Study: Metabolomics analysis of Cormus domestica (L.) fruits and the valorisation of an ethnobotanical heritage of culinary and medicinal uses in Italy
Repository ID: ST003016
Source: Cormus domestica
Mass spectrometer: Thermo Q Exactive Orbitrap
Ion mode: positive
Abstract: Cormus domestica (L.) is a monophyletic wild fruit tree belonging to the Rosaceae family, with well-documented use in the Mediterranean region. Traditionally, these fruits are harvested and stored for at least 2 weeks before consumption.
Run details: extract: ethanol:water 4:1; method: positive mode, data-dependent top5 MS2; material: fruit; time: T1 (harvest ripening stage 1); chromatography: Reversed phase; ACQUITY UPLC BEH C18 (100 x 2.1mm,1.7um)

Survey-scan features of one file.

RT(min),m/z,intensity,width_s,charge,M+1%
5.64,341.157,5.1e6,6,1,16
5.64,437.144,4.5e6,3,-,-
5.64,459.126,2.9e6,3,-,-
5.64,263.125,2.1e6,6,-,-
5.64,162.992,1.4e6,56,-,-
5.64,332.258,1.3e6,3,-,-
5.64,336.202,1.2e6,4,-,-
5.64,339.767,1.2e6,3,-,-
5.64,241.143,7.3e5,11,-,-
5.64,364.233,6.5e5,6,-,-
5.64,174.149,5.3e5,9,-,-
5.65,277.141,2.2e6,4,-,-
5.65,115.039,1.4e6,6,-,-
5.65,255.159,1.2e6,4,-,-
5.65,143.034,1.1e6,7,-,-
5.65,161.060,6.1e5,10,-,-
5.65,252.217,5.7e5,11,-,-
5.67,229.075,5.5e6,4,-,-
5.67,449.199,3.5e6,4,-,-
5.67,253.041,2.3e6,4,-,-
5.67,487.215,2.2e6,7,1,23
5.67,245.047,2.1e6,4,-,-
5.67,444.244,1.7e6,4,-,-
5.67,324.202,1.5e6,4,-,-
5.67,207.159,1.3e6,11,-,-
5.67,352.233,1.3e6,6,-,-
5.67,85.065,6.5e5,5,-,-
5.67,482.259,6.1e5,3,-,-
5.67,339.178,5.7e5,13,-,-
5.67,81.070,5.6e5,6,-,-
5.68,83.085,2.4e6,4,-,-
5.68,405.315,2.1e6,3,2,50
5.68,371.168,1.6e6,8,-,-
5.68,255.038,1.2e6,4,-,-
5.68,416.306,1.2e6,3,-,-
5.68,345.131,1.2e6,6,-,-
5.68,387.199,1.1e6,11,-,-
5.68,196.102,8.4e5,4,-,-
5.68,213.097,8.3e5,3,-,-
5.68,145.122,8.1e5,4,-,-
5.68,251.089,6.7e5,5,-,-
5.69,243.170,4.5e6,3,-,-
5.69,277.105,5.5e5,8,-,-
5.71,229.141,6.7e6,11,1,11
5.71,493.225,3.5e6,3,1,25
5.71,471.243,1.5e6,3,-,-
5.71,173.154,1.4e6,5,-,-
5.71,103.075,1.2e6,81,-,-
5.71,191.164,6.2e5,4,-,-
5.72,213.146,4.6e6,5,1,11
5.72,427.157,1.4e6,3,-,-
5.72,115.039,1.2e6,4,-,-
5.72,279.157,1.1e6,5,-,-
5.72,415.194,8.8e5,4,-,-
5.72,165.091,7.3e5,10,-,-
5.72,161.096,6.4e5,5,-,-
5.72,422.202,6.1e5,3,-,-
5.72,111.117,5.5e5,8,-,-
5.72,257.172,5.2e5,3,-,-
5.73,292.227,3.7e6,3,-,-
5.73,359.131,9.6e5,4,-,-
5.73,341.193,8.7e5,3,-,-
5.73,385.183,7.0e5,24,-,-
5.73,354.176,6.3e5,3,-,-
5.73,211.132,6.3e5,7,-,-
5.73,305.136,6.1e5,4,-,-
5.75,134.996,5.3e6,23,-,-
5.75,249.110,3.9e6,5,1,13
5.75,227.128,2.2e6,5,-,-
5.75,141.091,1.7e6,97,-,-
5.75,325.162,1.2e6,19,-,-
5.75,261.110,9.7e5,3,-,-
5.75,272.185,6.5e5,4,-,-
5.75,636.431,5.0e5,3,-,-
5.76,281.172,1.0e6,10,-,-
5.76,313.126,5.0e5,8,-,-
5.78,545.199,2.9e6,2,-,-
5.78,267.120,2.4e6,7,1,12
5.78,187.133,1.9e6,4,-,-
5.78,173.117,1.6e6,8,-,-
5.78,197.078,1.5e6,11,-,-
5.78,318.227,1.4e6,7,-,-
5.78,221.117,1.2e6,3,-,-
5.78,275.053,1.1e6,3,-,-
5.78,297.168,7.2e5,15,-,-
5.78,177.091,6.8e5,4,-,-
5.78,291.120,6.7e5,12,-,-
5.78,270.097,6.4e5,3,-,-
5.79,360.256,5.5e6,3,2,40
5.79,155.107,3.8e6,5,1,9
5.79,262.201,2.9e6,3,-,-
5.79,431.167,2.9e6,3,-,-
5.79,99.080,1.9e6,5,-,-
5.79,211.096,8.3e5,7,-,-
5.79,342.264,7.9e5,5,-,-
5.79,255.099,7.9e5,6,-,-
5.79,213.112,6.5e5,13,-,-
5.79,234.170,5.2e5,3,-,-
5.80,219.123,4.9e6,3,-,-
5.80,355.173,4.0e6,6,1,17
